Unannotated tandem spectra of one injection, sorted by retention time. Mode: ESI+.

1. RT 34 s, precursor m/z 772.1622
INTENSE [>30%]: [271.075]
MODERATE [5-30%]: [182.027 / 208.043 / 225.069 / 254.048 / 272.077 / 273.073 / 293.057]
FAINT [<5%]: [140.016]

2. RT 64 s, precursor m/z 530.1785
INTENSE [>30%]: [188.071]
MODERATE [5-30%]: [146.060 / 189.074 / 205.098]
FAINT [<5%]: [144.080]

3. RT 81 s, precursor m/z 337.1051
INTENSE [>30%]: [120.081 / 163.040 / 166.088]
MODERATE [5-30%]: [136.078 / 145.063 / 146.061 / 164.070 / 175.085 / 177.104 / 223.110]

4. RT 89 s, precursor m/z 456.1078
INTENSE [>30%]: [166.031 / 208.042]
MODERATE [5-30%]: [140.015 / 154.032 / 182.028 / 209.046 / 237.052 / 259.058 / 360.070 / 374.079]

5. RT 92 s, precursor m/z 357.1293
INTENSE [>30%]: [132.043 / 164.070]
MODERATE [5-30%]: [133.046 / 141.016 / 149.050 / 152.069 / 165.072 / 176.068 / 188.072 / 229.072]

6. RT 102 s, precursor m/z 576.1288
INTENSE [>30%]: [174.023 / 192.033 / 210.044 / 218.012 / 236.023 / 254.034 / 327.102 / 397.071 / 415.081]
MODERATE [5-30%]: [309.091]

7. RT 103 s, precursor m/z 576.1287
INTENSE [>30%]: [174.023 / 192.033 / 210.044 / 218.012 / 236.023 / 254.033 / 327.102 / 397.071 / 415.081]
MODERATE [5-30%]: [345.113]

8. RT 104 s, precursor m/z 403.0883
INTENSE [>30%]: [224.029]
MODERATE [5-30%]: [105.033 / 223.093 / 225.033]
FAINT [<5%]: [225.108 / 226.112 / 295.101]

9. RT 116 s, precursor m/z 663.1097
INTENSE [>30%]: [221.990 / 240.000 / 258.010 / 307.043 / 325.052 / 351.032 / 369.041 / 663.112]
MODERATE [5-30%]: [326.057 / 352.036]

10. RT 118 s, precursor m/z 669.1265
INTENSE [>30%]: [174.014]
MODERATE [5-30%]: [175.015 / 228.005 / 335.069 / 357.047 / 358.053 / 369.038 / 622.025]
FAINT [<5%]: [336.072 / 351.032]

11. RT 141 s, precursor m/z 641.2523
INTENSE [>30%]: [265.116]
MODERATE [5-30%]: [223.095 / 248.091 / 266.119 / 281.101 / 399.128]
FAINT [<5%]: [157.076 / 169.058 / 263.102 / 263.139]

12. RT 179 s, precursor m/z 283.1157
INTENSE [>30%]: [283.116]
MODERATE [5-30%]: [109.064 / 120.080 / 130.050 / 137.060 / 165.054 / 172.074 / 200.070 / 223.972 / 225.969]

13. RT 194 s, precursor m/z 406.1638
INTENSE [>30%]: [176.082 / 182.056 / 205.108 / 210.087 / 406.164]
MODERATE [5-30%]: [148.051 / 177.086 / 211.088 / 225.079 / 372.122]

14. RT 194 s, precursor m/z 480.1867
INTENSE [>30%]: [197.081 / 203.070 / 304.153]
MODERATE [5-30%]: [127.075 / 137.059 / 204.075 / 235.096 / 267.121 / 305.156 / 478.169]

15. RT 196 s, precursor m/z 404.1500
INTENSE [>30%]: [176.082 / 194.092 / 210.087 / 227.125]
MODERATE [5-30%]: [148.050 / 166.061 / 205.110 / 228.128 / 372.123 / 390.168]

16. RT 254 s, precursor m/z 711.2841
INTENSE [>30%]: [199.021 / 367.136]
MODERATE [5-30%]: [181.010 / 191.104 / 200.025 / 201.056 / 204.087 / 365.127 / 368.142 / 488.300]

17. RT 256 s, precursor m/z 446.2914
INTENSE [>30%]: [181.086]
MODERATE [5-30%]: [119.086 / 135.081 / 141.016 / 159.115 / 161.133 / 182.088 / 189.164 / 235.133 / 237.149]

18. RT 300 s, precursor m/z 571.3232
INTENSE [>30%]: [299.237 / 317.247]
MODERATE [5-30%]: [141.018 / 257.225 / 271.241 / 281.226 / 282.232 / 300.240 / 318.252 / 335.258]

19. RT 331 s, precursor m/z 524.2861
INTENSE [>30%]: [313.215]
MODERATE [5-30%]: [287.197 / 313.180 / 314.183 / 314.219 / 331.194 / 331.227 / 332.230 / 345.210 / 489.249]

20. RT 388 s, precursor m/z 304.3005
INTENSE [>30%]: [91.054 / 212.237 / 304.298]
MODERATE [5-30%]: [92.058 / 213.241]

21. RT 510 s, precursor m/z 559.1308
INTENSE [>30%]: [559.131]
FAINT [<5%]: [357.070]

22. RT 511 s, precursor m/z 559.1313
INTENSE [>30%]: [559.130]
FAINT [<5%]: [225.062]

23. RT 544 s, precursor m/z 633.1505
INTENSE [>30%]: [633.149]
FAINT [<5%]: [184.888 / 223.062 / 227.042 / 285.012 / 299.061 / 301.065 / 355.071 / 356.064 / 357.067]

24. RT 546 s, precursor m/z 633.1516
INTENSE [>30%]: [633.151]
FAINT [<5%]: [299.060]

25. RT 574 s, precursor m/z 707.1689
INTENSE [>30%]: [707.169]
FAINT [<5%]: [223.060 / 281.055 / 287.008 / 299.064 / 355.068 / 356.073 / 357.069 / 358.068 / 644.012]

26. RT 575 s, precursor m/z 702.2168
INTENSE [>30%]: [223.063 / 299.063 / 355.070 / 356.071 / 359.028]
MODERATE [5-30%]: [285.010 / 341.019 / 357.069 / 371.100 / 429.090]

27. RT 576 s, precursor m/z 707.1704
INTENSE [>30%]: [707.169]
FAINT [<5%]: [223.065 / 287.011 / 299.072 / 301.059 / 355.069 / 356.067 / 357.073 / 359.028 / 644.012]

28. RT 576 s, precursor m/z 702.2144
INTENSE [>30%]: [223.065 / 281.050 / 285.010 / 355.072 / 356.066 / 371.102 / 644.013]
MODERATE [5-30%]: [299.065 / 357.067 / 429.088]

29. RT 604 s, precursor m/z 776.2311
INTENSE [>30%]: [299.062 / 355.070 / 356.071 / 371.101]
MODERATE [5-30%]: [223.063 / 281.051 / 341.017 / 357.068 / 359.028 / 429.090]

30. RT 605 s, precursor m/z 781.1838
INTENSE [>30%]: [781.185]
MODERATE [5-30%]: [223.064 / 281.051 / 299.061 / 300.062 / 355.071 / 356.069 / 357.067 / 361.026 / 371.102]

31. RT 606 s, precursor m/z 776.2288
INTENSE [>30%]: [223.063 / 299.060 / 355.068 / 356.072 / 371.098]
MODERATE [5-30%]: [267.000 / 285.010 / 357.065 / 359.028 / 429.087]

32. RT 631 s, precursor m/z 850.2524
INTENSE [>30%]: [355.070 / 356.070 / 371.102]
MODERATE [5-30%]: [223.065 / 281.052 / 285.010 / 299.062 / 357.068 / 359.029 / 429.090]

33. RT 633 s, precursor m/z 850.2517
INTENSE [>30%]: [299.062 / 355.070 / 356.072 / 359.030 / 371.104]
MODERATE [5-30%]: [223.064 / 281.052 / 285.010 / 357.068 / 429.089]

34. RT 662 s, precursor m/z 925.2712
INTENSE [>30%]: [355.071 / 356.070 / 371.101 / 429.090]
MODERATE [5-30%]: [223.064 / 299.063 / 357.067 / 359.027 / 372.102 / 445.120]

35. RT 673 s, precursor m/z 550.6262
INTENSE [>30%]: [550.629]
FAINT [<5%]: [298.345 / 381.800]

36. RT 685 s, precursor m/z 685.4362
INTENSE [>30%]: [685.439]
FAINT [<5%]: [622.029]

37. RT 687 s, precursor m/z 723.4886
INTENSE [>30%]: [685.436 / 686.438]
MODERATE [5-30%]: [495.266 / 551.327 / 607.393 / 663.455]
FAINT [<5%]: [496.269 / 552.330 / 608.389 / 687.447]

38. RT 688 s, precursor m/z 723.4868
INTENSE [>30%]: [685.436 / 686.439]
MODERATE [5-30%]: [495.270 / 551.330 / 552.332 / 607.391 / 663.452]
FAINT [<5%]: [608.396 / 664.468 / 687.444]

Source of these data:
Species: Homo sapiens
MS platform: maXis
Material: urine
Treatment: before probiotic supplement
Method: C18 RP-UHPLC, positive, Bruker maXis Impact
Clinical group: pregnant
Title: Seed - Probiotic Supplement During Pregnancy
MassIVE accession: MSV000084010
